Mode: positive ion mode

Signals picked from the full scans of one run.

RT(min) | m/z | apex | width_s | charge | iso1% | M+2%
4.91 | 208.395 | 9.9e1 | 3 | - | - | -
4.91 | 859.953 | 7.3e1 | 3 | - | - | -
4.91 | 720.101 | 7.2e1 | 3 | - | - | -
4.91 | 372.118 | 7.0e1 | 4 | - | - | -
4.91 | 775.045 | 6.5e1 | 2 | - | - | -
4.91 | 465.953 | 6.1e1 | 4 | - | - | -
4.91 | 811.029 | 5.9e1 | 3 | - | - | -
4.91 | 728.078 | 5.6e1 | 3 | - | - | -
4.91 | 524.023 | 5.5e1 | 4 | - | - | -
4.91 | 647.121 | 2.0e2 | 3 | - | - | -
4.91 | 748.083 | 1.8e2 | 4 | - | - | -
4.91 | 769.063 | 1.7e2 | 3 | 1 | 35 | -
4.91 | 743.071 | 1.7e2 | 4 | - | - | -
4.91 | 721.048 | 1.7e2 | 3 | 1 | 65 | 63
4.91 | 860.982 | 1.7e2 | 4 | - | - | -
4.91 | 861.969 | 1.4e2 | 4 | - | - | -
4.91 | 1133.076 | 1.3e2 | 3 | 1 | 50 | 81
4.91 | 862.963 | 1.3e2 | 4 | 1 | 76 | -
4.91 | 793.000 | 1.1e2 | 3 | - | - | -
4.91 | 1130.081 | 1.0e2 | 4 | 1 | 92 | 70
4.91 | 468.958 | 9.4e1 | 4 | - | - | -
4.91 | 773.056 | 9.4e1 | 2 | - | - | -
4.91 | 931.176 | 9.3e1 | 3 | - | - | -
4.91 | 305.024 | 9.0e1 | 4 | - | - | -
4.91 | 794.994 | 7.8e1 | 3 | - | - | -
4.91 | 434.077 | 7.6e1 | 3 | - | - | -
4.91 | 865.950 | 7.6e1 | 4 | - | - | -
4.91 | 547.140 | 7.0e1 | 3 | - | - | -
4.91 | 466.957 | 5.8e1 | 4 | - | - | -
4.91 | 465.961 | 5.4e1 | 6 | - | - | -
4.91 | 808.055 | 5.4e1 | 5 | - | - | -
4.91 | 753.053 | 5.2e1 | 3 | - | - | -
4.92 | 431.022 | 1.2e2 | 4 | 1 | 34 | -
4.94 | 572.027 | 1.7e2 | 3 | - | - | -
4.94 | 571.018 | 1.6e2 | 3 | - | - | -
4.94 | 179.036 | 1.5e2 | 3 | - | - | -
4.94 | 180.030 | 1.4e2 | 4 | - | - | -
4.94 | 578.022 | 1.1e2 | 3 | - | - | -
4.95 | 279.955 | 1.8e2 | 3 | - | - | -
4.95 | 119.051 | 1.1e2 | 4 | - | - | -
4.95 | 161.951 | 1.1e2 | 4 | - | - | -
4.95 | 205.988 | 1.0e2 | 2 | - | - | -
4.95 | 281.952 | 8.6e1 | 4 | - | - | -
4.95 | 200.016 | 7.5e1 | 4 | - | - | -
4.95 | 163.947 | 5.2e1 | 3 | - | - | -
4.98 | 140.989 | 8.5e1 | 5 | - | - | -
4.98 | 139.987 | 5.0e1 | 4 | - | - | -
4.99 | 573.262 | 1.2e2 | 4 | - | - | -
4.99 | 574.273 | 5.4e1 | 3 | - | - | -
4.99 | 539.230 | 5.1e1 | 6 | - | - | -
5.03 | 355.110 | 1.0e2 | 3 | - | - | -
5.03 | 563.060 | 7.8e1 | 3 | - | - | -
5.05 | 537.106 | 5.0e1 | 4 | - | - | -
5.06 | 140.994 | 7.2e1 | 15 | - | - | -
5.06 | 559.197 | 6.2e1 | 4 | - | - | -
5.07 | 615.113 | 1.0e2 | 4 | - | - | -
5.07 | 408.983 | 8.6e1 | 3 | - | - | -
5.07 | 335.055 | 6.8e1 | 3 | - | - | -
5.07 | 474.024 | 5.0e1 | 4 | - | - | -
5.09 | 182.961 | 5.9e1 | 42 | - | - | -
5.10 | 350.114 | 9.9e1 | 4 | - | - | -
5.11 | 114.960 | 5.0e1 | 12 | - | - | -
5.11 | 178.988 | 4.9e1 | 23 | - | - | -
5.12 | 158.960 | 1.3e2 | 138 | - | - | -
5.12 | 140.990 | 8.7e1 | 4 | - | - | -
5.15 | 139.985 | 6.5e1 | 14 | - | - | -
5.19 | 141.957 | 9.6e1 | 90 | - | - | -
5.23 | 617.252 | 6.5e1 | 4 | - | - | -
5.23 | 204.088 | 6.3e1 | 4 | - | - | -
5.23 | 222.096 | 1.5e2 | 3 | - | - | -
5.23 | 440.063 | 1.3e2 | 3 | - | - | -
5.23 | 747.313 | 9.4e1 | 4 | - | - | -
5.23 | 437.056 | 8.8e1 | 3 | - | - | -
5.23 | 384.145 | 7.9e1 | 3 | - | - | -
5.23 | 186.980 | 5.3e1 | 3 | - | - | -
5.24 | 536.015 | 6.7e1 | 4 | - | - | -
5.25 | 537.103 | 1.1e2 | 7 | - | - | -
5.25 | 481.183 | 7.6e1 | 6 | - | - | -
5.25 | 339.068 | 6.9e1 | 4 | - | - | -
5.25 | 501.131 | 5.5e1 | 3 | - | - | -
5.25 | 593.075 | 5.1e1 | 2 | - | - | -
5.25 | 188.106 | 4.8e1 | 5 | - | - | -
5.26 | 487.114 | 1.5e2 | 3 | 1 | 38 | -
5.26 | 335.055 | 8.4e1 | 6 | - | - | -
5.27 | 783.298 | 1.6e2 | 3 | 1 | 40 | -
5.27 | 799.293 | 1.2e2 | 4 | 1 | 46 | -
5.27 | 191.139 | 6.6e1 | 3 | - | - | -
5.31 | 177.049 | 5.0e1 | 6 | - | - | -
5.35 | 184.983 | 1.6e2 | 516 | - | - | -
5.35 | 140.950 | 9.1e1 | 18 | - | - | -
5.35 | 154.965 | 8.0e1 | 81 | - | - | -
5.35 | 139.986 | 7.3e1 | 49 | - | - | -
5.37 | 615.139 | 7.9e1 | 3 | - | - | -
5.37 | 592.175 | 6.9e1 | 3 | - | - | -
5.39 | 113.963 | 9.6e1 | 132 | - | - | -
5.39 | 177.052 | 5.5e1 | 14 | - | - | -
5.41 | 137.963 | 7.5e1 | 62 | - | - | -
5.43 | 147.933 | 7.2e1 | 35 | - | - | -
5.43 | 133.975 | 4.9e1 | 17 | - | - | -
5.44 | 871.321 | 7.4e1 | 3 | - | - | -
5.45 | 143.958 | 2.0e2 | 517 | - | - | -
5.46 | 225.144 | 6.2e1 | 3 | - | - | -
5.47 | 207.135 | 1.0e2 | 3 | - | - | -
5.47 | 145.953 | 9.7e1 | 484 | - | - | -
5.47 | 140.994 | 8.6e1 | 5 | - | - | -
5.53 | 457.198 | 7.0e1 | 3 | - | - | -
5.54 | 140.951 | 1.1e2 | 31 | - | - | -
5.56 | 125.964 | 6.1e1 | 38 | - | - | -
5.59 | 140.991 | 9.1e1 | 8 | - | - | -
5.59 | 114.958 | 5.0e1 | 19 | - | - | -
5.62 | 601.262 | 7.2e1 | 4 | 1 | 38 | -
5.63 | 202.122 | 1.2e2 | 3 | - | - | -
5.64 | 229.138 | 5.4e1 | 5 | - | - | -
5.65 | 207.157 | 8.2e1 | 3 | - | - | -
5.66 | 603.273 | 1.9e2 | 4 | 1 | 41 | -
5.67 | 604.270 | 7.1e1 | 4 | - | - | -
5.67 | 373.034 | 6.4e1 | 4 | - | - | -
5.67 | 551.116 | 6.2e1 | 12 | 1 | 37 | -
5.67 | 615.117 | 5.5e1 | 5 | - | - | -
5.68 | 665.273 | 2.0e2 | 3 | 1 | 37 | -
5.69 | 117.959 | 1.7e2 | 360 | - | - | -
5.69 | 369.112 | 6.6e1 | 3 | - | - | -
5.72 | 809.319 | 5.5e1 | 4 | - | - | -
5.73 | 147.932 | 7.9e1 | 6 | - | - | -
5.74 | 140.994 | 1.0e2 | 25 | - | - | -
5.76 | 177.050 | 5.2e1 | 6 | - | - | -
5.77 | 125.964 | 6.8e1 | 24 | - | - | -
5.78 | 457.198 | 5.7e1 | 3 | - | - | -
5.78 | 191.140 | 5.2e1 | 4 | - | - | -
5.80 | 171.147 | 6.5e1 | 4 | - | - | -
5.81 | 178.987 | 5.6e1 | 11 | - | - | -
5.82 | 241.196 | 7.3e1 | 5 | 2 | 51 | -
5.84 | 241.194 | 7.9e1 | 4 | 2 | 47 | -
5.84 | 177.053 | 5.9e1 | 26 | - | - | -
5.88 | 147.934 | 7.4e1 | 20 | - | - | -
5.89 | 513.047 | 1.0e2 | 3 | 1 | 23 | -
5.89 | 182.958 | 5.9e1 | 6 | - | - | -
5.90 | 178.989 | 5.1e1 | 6 | - | - | -
5.91 | 1237.019 | 7.8e1 | 4 | 2 | 98 | -
5.91 | 547.135 | 7.0e1 | 4 | - | - | -
5.91 | 1236.767 | 6.7e1 | 4 | 2 | 127 | -
5.91 | 147.931 | 6.4e1 | 4 | - | - | -
5.92 | 1237.518 | 7.8e1 | 4 | - | - | -
5.93 | 635.260 | 1.3e2 | 4 | 1 | 46 | -
5.96 | 231.970 | 4.9e1 | 5 | - | - | -
5.97 | 337.101 | 1.8e2 | 3 | 1 | 22 | -
5.97 | 488.124 | 1.5e2 | 3 | 1 | 46 | -
5.97 | 218.102 | 1.4e2 | 4 | - | - | -
5.97 | 538.028 | 1.1e2 | 4 | - | - | -
5.97 | 545.052 | 1.1e2 | 4 | - | - | -
5.97 | 292.030 | 9.9e1 | 4 | - | - | -
5.97 | 550.029 | 9.8e1 | 6 | - | - | -
5.97 | 138.127 | 8.2e1 | 3 | - | - | -
5.97 | 586.075 | 5.7e1 | 4 | - | - | -
5.97 | 371.986 | 5.0e1 | 4 | - | - | -
5.98 | 456.077 | 1.1e2 | 4 | - | - | -
5.98 | 459.122 | 1.0e2 | 3 | 1 | 30 | -
5.98 | 451.070 | 1.0e2 | 3 | 1 | 38 | 13
5.98 | 202.122 | 9.8e1 | 4 | - | - | -
5.98 | 414.154 | 7.1e1 | 4 | 1 | 20 | -
5.98 | 552.030 | 5.8e1 | 5 | - | - | -
5.99 | 252.103 | 6.9e1 | 5 | - | - | -
6.00 | 234.093 | 4.9e1 | 5 | - | - | -
6.00 | 178.986 | 4.8e1 | 4 | - | - | -
6.06 | 177.052 | 5.2e1 | 22 | - | - | -
6.08 | 544.200 | 6.9e1 | 4 | - | - | -
6.09 | 599.112 | 5.6e1 | 4 | - | - | -
6.10 | 186.966 | 8.5e1 | 5 | - | - | -
6.11 | 140.950 | 1.0e2 | 24 | - | - | -
6.11 | 140.994 | 7.5e1 | 10 | - | - | -
6.13 | 137.963 | 6.8e1 | 61 | - | - | -
6.18 | 101.965 | 7.7e1 | 365 | - | - | -
6.19 | 149.931 | 7.8e1 | 81 | - | - | -
6.20 | 182.960 | 6.7e1 | 49 | - | - | -
6.23 | 177.051 | 5.1e1 | 9 | - | - | -
6.25 | 140.954 | 1.0e2 | 4 | - | - | -
6.25 | 575.166 | 5.2e1 | 3 | - | - | -
6.29 | 677.268 | 7.7e1 | 4 | 1 | 56 | -
6.31 | 149.930 | 7.1e1 | 9 | - | - | -
6.32 | 161.094 | 8.5e1 | 4 | - | - | -
6.32 | 163.109 | 8.2e1 | 4 | - | - | -
6.32 | 231.973 | 7.5e1 | 3 | - | - | -
6.32 | 395.031 | 4.8e1 | 4 | - | - | -
6.33 | 191.139 | 1.6e2 | 3 | - | - | -
6.33 | 408.984 | 1.4e2 | 3 | - | - | -
6.33 | 631.266 | 1.2e2 | 4 | 1 | 47 | -
6.33 | 179.106 | 9.2e1 | 3 | - | - | -
6.33 | 421.180 | 6.8e1 | 3 | - | - | -
6.33 | 410.984 | 5.6e1 | 4 | - | - | -
6.33 | 189.088 | 5.6e1 | 4 | - | - | -
6.33 | 596.108 | 5.5e1 | 4 | - | - | -
6.35 | 693.267 | 1.4e2 | 4 | - | - | -
6.40 | 186.971 | 9.4e1 | 9 | - | - | -
6.40 | 545.217 | 6.4e1 | 3 | 1 | 34 | -
6.43 | 177.052 | 5.7e1 | 18 | - | - | -
6.50 | 140.994 | 7.9e1 | 12 | - | - | -
6.54 | 149.022 | 5.5e1 | 19 | - | - | -
6.54 | 178.989 | 5.1e1 | 47 | - | - | -
6.55 | 141.956 | 7.3e1 | 40 | - | - | -
6.60 | 212.163 | 5.0e1 | 3 | - | - | -
